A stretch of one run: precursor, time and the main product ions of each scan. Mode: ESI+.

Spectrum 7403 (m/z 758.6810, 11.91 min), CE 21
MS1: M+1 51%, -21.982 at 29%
mz_values = np.array([149.045, 184.074, 221.085, 225.043, 281.051, 299.062, 300.062, 355.070, 359.028, 415.036, 416.035, 429.089, 503.106, 758.680])
intensity_values = np.array([27.0, 27.8, 25.7, 17.7, 72.1, 100.0, 21.6, 48.0, 57.4, 41.7, 21.9, 38.5, 44.7, 78.5])

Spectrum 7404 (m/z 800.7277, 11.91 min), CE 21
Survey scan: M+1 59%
mz_values = np.array([85.101, 102.128, 264.753, 533.370, 800.730])
intensity_values = np.array([3.5, 100.0, 2.2, 2.2, 7.6])

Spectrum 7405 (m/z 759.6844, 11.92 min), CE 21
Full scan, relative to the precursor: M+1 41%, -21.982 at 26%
mz_values = np.array([149.045, 184.073, 221.084, 281.052, 299.062, 300.062, 341.018, 355.071, 359.029, 360.029, 361.027, 430.089, 504.107, 759.683])
intensity_values = np.array([25.1, 90.7, 35.2, 59.3, 100.0, 53.3, 37.1, 41.7, 44.5, 21.2, 24.8, 27.1, 33.4, 83.1])

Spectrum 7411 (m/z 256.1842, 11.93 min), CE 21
mz_values = np.array([125.108, 194.009, 256.184])
intensity_values = np.array([0.9, 5.8, 100.0])

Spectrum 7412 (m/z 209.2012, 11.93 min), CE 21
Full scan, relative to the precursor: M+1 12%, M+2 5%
mz_values = np.array([149.023, 209.201])
intensity_values = np.array([4.6, 100.0])

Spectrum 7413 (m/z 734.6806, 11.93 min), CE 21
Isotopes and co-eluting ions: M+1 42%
mz_values = np.array([79.019, 81.109, 142.885, 183.986, 184.074, 250.228, 354.665, 575.440, 734.679])
intensity_values = np.array([17.5, 17.9, 18.5, 20.6, 50.0, 18.9, 18.5, 19.7, 100.0])

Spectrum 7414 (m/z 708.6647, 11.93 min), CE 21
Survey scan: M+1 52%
mz_values = np.array([170.917, 267.250, 365.873, 470.363, 514.795, 708.664])
intensity_values = np.array([19.8, 22.5, 20.6, 22.6, 21.2, 100.0])

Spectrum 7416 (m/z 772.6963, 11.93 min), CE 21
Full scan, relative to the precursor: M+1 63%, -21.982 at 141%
mz_values = np.array([124.915, 163.051, 167.950, 184.074, 202.090, 221.085, 487.244, 770.095, 772.692])
intensity_values = np.array([39.1, 45.2, 41.5, 57.6, 70.8, 46.1, 43.8, 51.4, 100.0])

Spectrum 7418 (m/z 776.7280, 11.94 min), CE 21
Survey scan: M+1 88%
mz_values = np.array([89.060, 96.922, 102.128, 446.888, 532.388, 776.729])
intensity_values = np.array([5.0, 5.9, 100.0, 6.3, 4.6, 8.4])

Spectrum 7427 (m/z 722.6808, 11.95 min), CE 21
mz_values = np.array([102.128, 124.061, 190.150, 212.906, 276.906, 353.245, 354.249, 356.158, 495.265, 551.328, 607.391, 608.394, 663.453, 664.457])
intensity_values = np.array([8.8, 7.8, 7.1, 7.1, 9.3, 19.0, 18.4, 7.8, 31.4, 95.0, 98.5, 9.5, 100.0, 17.9])

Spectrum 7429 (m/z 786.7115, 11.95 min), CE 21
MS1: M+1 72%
mz_values = np.array([88.112, 105.893, 113.936, 184.073, 317.881, 430.320, 476.718, 648.657, 728.864, 786.711])
intensity_values = np.array([100.0, 10.3, 11.1, 87.0, 10.8, 13.4, 11.0, 12.2, 10.5, 31.9])

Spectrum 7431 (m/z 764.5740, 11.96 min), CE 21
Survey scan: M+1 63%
mz_values = np.array([102.128, 103.131, 551.328, 607.392, 764.574])
intensity_values = np.array([100.0, 1.0, 1.2, 1.2, 34.9])

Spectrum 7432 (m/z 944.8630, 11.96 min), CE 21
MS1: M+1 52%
mz_values = np.array([99.973, 102.128, 117.970, 160.166, 202.090, 482.538, 691.889, 808.654, 944.862])
intensity_values = np.array([4.6, 9.2, 4.8, 4.9, 7.4, 5.0, 5.2, 4.5, 100.0])

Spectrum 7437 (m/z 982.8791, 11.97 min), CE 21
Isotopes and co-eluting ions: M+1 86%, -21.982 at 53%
mz_values = np.array([184.073, 246.255, 283.207, 322.685, 547.134, 982.882])
intensity_values = np.array([10.0, 4.1, 4.1, 4.4, 4.1, 100.0])

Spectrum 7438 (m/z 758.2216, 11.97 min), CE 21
mz_values = np.array([103.011, 149.045, 184.073, 203.085, 221.084, 281.051, 299.062, 341.017, 355.070, 359.028, 415.035, 429.088, 503.106, 758.222])
intensity_values = np.array([3.6, 9.8, 9.6, 15.1, 5.8, 16.3, 32.1, 9.0, 13.3, 14.7, 14.6, 16.9, 9.5, 100.0])

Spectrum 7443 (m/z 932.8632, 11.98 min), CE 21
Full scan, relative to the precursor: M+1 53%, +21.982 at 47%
mz_values = np.array([102.128, 122.074, 123.924, 168.029, 170.067, 197.081, 269.151, 310.256, 533.518, 596.925, 607.877, 638.979, 684.842, 932.861])
intensity_values = np.array([100.0, 3.2, 3.4, 4.2, 3.4, 17.9, 3.8, 3.4, 3.8, 3.5, 3.6, 4.1, 3.6, 73.5])

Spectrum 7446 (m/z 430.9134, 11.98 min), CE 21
mz_values = np.array([60.081, 64.978, 98.984, 109.000, 158.964, 311.295, 352.042, 370.893, 430.916])
intensity_values = np.array([11.5, 11.1, 4.1, 3.2, 100.0, 3.2, 3.0, 3.6, 18.9])

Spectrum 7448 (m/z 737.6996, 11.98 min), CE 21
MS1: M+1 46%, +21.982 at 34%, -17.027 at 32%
mz_values = np.array([81.965, 88.112, 608.394, 664.461])
intensity_values = np.array([13.0, 100.0, 16.1, 28.5])

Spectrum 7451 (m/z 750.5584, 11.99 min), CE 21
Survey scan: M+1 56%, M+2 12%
mz_values = np.array([88.112, 102.128, 551.327, 607.392, 750.559])
intensity_values = np.array([100.0, 8.4, 1.2, 1.4, 59.3])

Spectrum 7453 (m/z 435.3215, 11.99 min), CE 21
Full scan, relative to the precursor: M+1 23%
mz_values = np.array([77.225, 114.474, 127.983, 260.823, 435.325])
intensity_values = np.array([26.8, 25.2, 22.2, 25.9, 100.0])

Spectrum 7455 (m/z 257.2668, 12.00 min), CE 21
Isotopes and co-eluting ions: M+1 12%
mz_values = np.array([80.052, 88.076, 105.032, 195.013, 196.005, 208.083, 257.267])
intensity_values = np.array([0.8, 1.1, 0.9, 3.0, 1.6, 0.8, 100.0])

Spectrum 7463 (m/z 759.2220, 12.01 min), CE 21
mz_values = np.array([149.045, 184.074, 281.051, 299.062, 300.063, 341.019, 355.071, 356.070, 359.028, 360.030, 415.036, 416.038, 430.089, 759.222])
intensity_values = np.array([8.6, 17.0, 7.9, 17.6, 9.3, 7.3, 9.6, 10.6, 11.0, 7.7, 7.3, 8.3, 12.4, 100.0])

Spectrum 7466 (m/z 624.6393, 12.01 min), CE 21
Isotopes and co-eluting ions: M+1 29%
mz_values = np.array([88.112, 171.216, 221.084, 225.044, 239.095, 295.103, 299.304, 352.898, 442.385, 513.258, 551.102, 565.564, 602.849, 624.633])
intensity_values = np.array([100.0, 6.8, 8.0, 7.2, 8.0, 11.5, 7.4, 7.1, 7.0, 8.9, 7.4, 15.2, 7.1, 53.6])

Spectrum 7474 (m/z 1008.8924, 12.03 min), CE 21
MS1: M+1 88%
mz_values = np.array([114.853, 255.933, 528.688, 612.302, 947.469, 977.754, 1008.895])
intensity_values = np.array([4.9, 5.0, 4.7, 5.8, 5.8, 4.9, 100.0])

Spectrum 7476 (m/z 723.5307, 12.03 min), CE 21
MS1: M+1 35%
mz_values = np.array([238.808, 262.877, 354.251, 362.881, 496.269, 551.328, 552.331, 607.387, 608.395, 664.455, 718.235, 723.529])
intensity_values = np.array([4.7, 4.4, 7.2, 4.6, 6.1, 6.2, 21.3, 6.4, 26.4, 30.3, 5.1, 100.0])

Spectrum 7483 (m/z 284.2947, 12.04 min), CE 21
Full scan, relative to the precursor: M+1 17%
mz_values = np.array([284.056, 284.294])
intensity_values = np.array([1.2, 100.0])

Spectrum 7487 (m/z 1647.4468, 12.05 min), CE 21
mz_values = np.array([221.084, 225.043, 239.095, 281.051, 295.103, 299.062, 300.062, 341.018, 355.070, 356.070, 359.029, 415.036, 429.090, 1647.443])
intensity_values = np.array([89.7, 70.9, 49.0, 46.0, 19.5, 62.5, 21.5, 29.3, 100.0, 40.3, 45.9, 27.1, 38.8, 19.9])

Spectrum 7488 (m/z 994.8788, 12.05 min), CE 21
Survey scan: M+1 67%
mz_values = np.array([109.960, 217.764, 304.948, 625.074, 726.686, 994.877])
intensity_values = np.array([10.9, 9.0, 9.0, 9.4, 11.8, 100.0])

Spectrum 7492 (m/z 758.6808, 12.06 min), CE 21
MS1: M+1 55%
mz_values = np.array([149.045, 184.073, 221.084, 281.051, 299.062, 341.018, 355.070, 359.029, 415.036, 416.033, 429.088, 430.089, 503.109, 758.681])
intensity_values = np.array([33.7, 48.5, 29.8, 63.0, 100.0, 31.9, 67.3, 54.1, 50.8, 16.8, 43.5, 25.9, 47.6, 86.5])

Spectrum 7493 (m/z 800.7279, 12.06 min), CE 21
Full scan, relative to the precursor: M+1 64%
mz_values = np.array([85.101, 93.923, 102.128, 105.991, 126.072, 164.175, 232.055, 309.105, 318.707, 366.752, 453.264, 496.326, 800.725])
intensity_values = np.array([3.8, 2.3, 100.0, 2.2, 2.2, 1.9, 2.1, 2.0, 2.0, 2.1, 2.2, 2.2, 8.7])

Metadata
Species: Homo sapiens; human cytomegalovirus
Mass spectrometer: Thermo Orbitrap Exploris 240
This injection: dose: 100 ug/mL; method: positive mode, reversed phase C18; material: cultured primary fibroblast cells; strain: primary human foreskin fibroblasts (HFF); time: 72 hours post infection; treatment: HCMV infection with phosphonoacetic acid
Data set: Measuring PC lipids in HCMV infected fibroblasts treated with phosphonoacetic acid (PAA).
